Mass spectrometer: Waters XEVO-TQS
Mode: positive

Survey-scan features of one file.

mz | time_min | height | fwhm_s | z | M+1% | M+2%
484.083 | 18.86 | 1.2e7 | 40 | - | - | -
368.425 | 18.86 | 1.1e7 | 15 | - | - | -
664.385 | 18.86 | 1.1e7 | 7 | - | - | -
663.105 | 18.88 | 2.5e7 | 17 | - | - | -
663.233 | 18.88 | 2.1e7 | 19 | - | - | -
662.977 | 18.88 | 2.1e7 | 17 | - | - | -
663.041 | 18.88 | 2.1e7 | 21 | - | - | -
663.297 | 18.88 | 2.0e7 | 19 | - | - | -
663.425 | 18.88 | 1.8e7 | 18 | - | - | -
471.218 | 18.88 | 1.6e7 | 29 | - | - | -
471.154 | 18.88 | 1.5e7 | 31 | - | - | -
488.499 | 18.88 | 1.5e7 | 27 | - | - | -
553.592 | 18.88 | 1.4e7 | 60 | - | - | -
663.937 | 18.88 | 1.3e7 | 11 | - | - | -
662.785 | 18.88 | 1.3e7 | 18 | - | - | -
664.193 | 18.88 | 1.3e7 | 8 | - | - | -
663.617 | 18.88 | 1.2e7 | 8 | - | - | -
471.410 | 18.88 | 1.2e7 | 28 | - | - | -
664.257 | 18.88 | 1.2e7 | 15 | - | - | -
664.129 | 18.88 | 1.1e7 | 9 | - | - | -
663.169 | 18.90 | 2.3e7 | 19 | - | - | -
663.361 | 18.90 | 1.9e7 | 19 | - | - | -
662.849 | 18.90 | 1.8e7 | 18 | - | - | -
662.913 | 18.90 | 1.7e7 | 23 | - | - | -
471.090 | 18.90 | 1.5e7 | 33 | - | - | -
663.489 | 18.90 | 1.4e7 | 16 | - | - | -
664.321 | 18.90 | 1.3e7 | 8 | - | - | -
368.297 | 18.90 | 1.3e7 | 109 | - | - | -
551.096 | 18.90 | 1.2e7 | 17 | - | - | -
663.809 | 18.90 | 1.2e7 | 13 | - | - | -
550.968 | 18.90 | 1.2e7 | 21 | - | - | -
664.001 | 18.90 | 1.1e7 | 11 | - | - | -
483.827 | 18.90 | 1.1e7 | 25 | - | - | -
561.657 | 18.91 | 1.6e7 | 170 | - | - | -
551.160 | 18.91 | 1.6e7 | 30 | - | - | -
553.848 | 18.91 | 1.5e7 | 125 | - | - | -
810.317 | 18.91 | 1.5e7 | 45 | - | - | -
810.189 | 18.91 | 1.4e7 | 28 | - | - | -
838.415 | 18.91 | 1.2e7 | 18 | - | - | -
325.222 | 18.91 | 1.2e7 | 31 | - | - | -
551.480 | 18.91 | 1.2e7 | 20 | - | - | -
70.802 | 18.91 | 1.2e7 | 97 | - | - | -
484.275 | 18.91 | 1.1e7 | 39 | - | - | -
88.979 | 18.91 | 1.1e7 | 17 | - | - | -
808.077 | 18.91 | 1.1e7 | 15 | - | - | -
554.040 | 18.91 | 1.1e7 | 38 | - | - | -
561.977 | 18.93 | 2.9e7 | 158 | - | - | -
562.617 | 18.93 | 2.9e7 | 34 | - | - | -
810.509 | 18.93 | 1.6e7 | 17 | - | - | -
810.253 | 18.93 | 1.5e7 | 29 | - | - | -
838.479 | 18.93 | 1.5e7 | 23 | - | - | -
563.129 | 18.93 | 1.4e7 | 142 | - | - | -
834.383 | 18.93 | 1.3e7 | 14 | - | - | -
551.288 | 18.93 | 1.2e7 | 43 | - | - | -
837.327 | 18.93 | 1.2e7 | 17 | - | - | -
551.032 | 18.93 | 1.2e7 | 21 | - | - | -
837.455 | 18.93 | 1.2e7 | 12 | - | - | -
834.639 | 18.93 | 1.2e7 | 8 | - | - | -
133.271 | 18.93 | 1.2e7 | 101 | - | - | -
837.391 | 18.93 | 1.2e7 | 15 | - | - | -
553.464 | 18.93 | 1.1e7 | 20 | - | - | -
837.199 | 18.93 | 1.1e7 | 15 | - | - | -
822.094 | 18.95 | 1.9e7 | 27 | - | - | -
822.670 | 18.95 | 1.9e7 | 17 | - | - | -
824.206 | 18.95 | 1.9e7 | 34 | - | - | -
808.269 | 18.95 | 1.6e7 | 41 | - | - | -
487.731 | 18.95 | 1.5e7 | 31 | - | - | -
808.397 | 18.95 | 1.5e7 | 60 | - | - | -
563.193 | 18.95 | 1.4e7 | 121 | - | - | -
808.333 | 18.95 | 1.4e7 | 51 | - | - | -
808.461 | 18.95 | 1.4e7 | 16 | - | - | -
810.125 | 18.95 | 1.4e7 | 22 | - | - | -
551.352 | 18.95 | 1.4e7 | 19 | - | - | -
794.444 | 18.95 | 1.3e7 | 17 | - | - | -
848.272 | 18.95 | 1.3e7 | 14 | - | - | -
808.525 | 18.95 | 1.3e7 | 16 | - | - | -
808.589 | 18.95 | 1.2e7 | 20 | - | - | -
848.208 | 18.95 | 1.2e7 | 12 | - | - | -
120.726 | 18.95 | 1.2e7 | 20 | - | - | -
89.043 | 18.95 | 1.2e7 | 95 | - | - | -
808.141 | 18.95 | 1.2e7 | 16 | - | - | -
834.447 | 18.95 | 1.1e7 | 13 | - | - | -
663.873 | 18.95 | 1.1e7 | 13 | - | - | -
837.263 | 18.95 | 1.1e7 | 16 | - | - | -
824.782 | 18.95 | 1.1e7 | 16 | - | - | -
822.542 | 18.96 | 2.4e7 | 20 | - | - | -
824.334 | 18.96 | 2.3e7 | 19 | - | - | -
561.785 | 18.96 | 2.3e7 | 167 | - | - | -
822.286 | 18.96 | 2.2e7 | 27 | - | - | -
810.445 | 18.96 | 1.7e7 | 32 | - | - | -
824.142 | 18.96 | 1.6e7 | 28 | - | - | -
132.951 | 18.96 | 1.6e7 | 119 | - | - | -
553.720 | 18.96 | 1.5e7 | 189 | - | - | -
820.494 | 18.96 | 1.5e7 | 15 | - | - | -
226.846 | 18.96 | 1.5e7 | 10 | - | - | -
824.654 | 18.96 | 1.5e7 | 56 | - | - | -
823.118 | 18.96 | 1.5e7 | 15 | - | - | -
551.416 | 18.96 | 1.5e7 | 25 | - | - | -
810.573 | 18.96 | 1.5e7 | 25 | - | - | -
227.038 | 18.96 | 1.5e7 | 14 | - | - | -
